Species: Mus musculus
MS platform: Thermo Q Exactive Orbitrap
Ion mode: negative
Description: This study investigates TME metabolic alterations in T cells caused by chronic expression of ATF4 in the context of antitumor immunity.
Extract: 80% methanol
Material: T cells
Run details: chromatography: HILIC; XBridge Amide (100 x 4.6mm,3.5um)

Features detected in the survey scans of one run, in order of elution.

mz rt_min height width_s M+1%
131.0349 5.45 3.1e5 13 -
116.0677 5.45 1.6e5 32 -
130.0693 5.45 1.3e5 15 -
144.0415 5.45 9.9e4 25 -
89.9960 5.45 9.4e4 12 -
169.0118 5.45 8.3e4 47 -
92.0116 5.45 8.0e4 67 -
182.0572 5.45 4.3e4 106 -
156.0013 5.45 4.2e4 60 -
138.0560 5.45 3.5e4 22 -
130.1258 5.48 2.0e5 13 -
159.1026 5.48 1.5e5 70 -
113.0244 5.48 1.4e5 116 -
116.0384 5.48 7.2e4 62 -
116.0571 5.48 5.2e4 15 -
97.0658 5.48 4.6e4 40 -
844.6134 5.48 4.1e4 12 -
205.0869 5.48 3.2e4 55 -
168.0665 5.51 1.5e5 30 -
131.0927 5.51 1.4e5 22 -
242.1165 5.51 1.3e5 20 -
164.0789 5.51 4.8e4 17 -
209.0454 5.51 4.8e4 39 -
244.1132 5.51 4.5e4 15 -
122.0347 5.51 4.4e4 13 -
175.0975 5.51 4.3e4 42 -
145.0143 5.51 4.2e4 22 -
116.0878 5.51 3.9e4 25 -
332.0590 5.51 3.8e4 27 -
142.0252 5.51 2.8e4 7 -
116.0757 5.54 1.7e5 62 -
248.9730 5.54 8.8e4 57 -
119.0392 5.54 8.1e4 50 -
184.9856 5.54 8.0e4 35 -
554.3469 5.54 5.4e4 7 -
221.1029 5.54 4.6e4 55 -
184.0614 5.54 3.0e4 35 -
266.1606 5.57 1.8e5 45 14
116.0751 5.57 1.6e5 32 -
416.0221 5.57 1.4e5 106 -
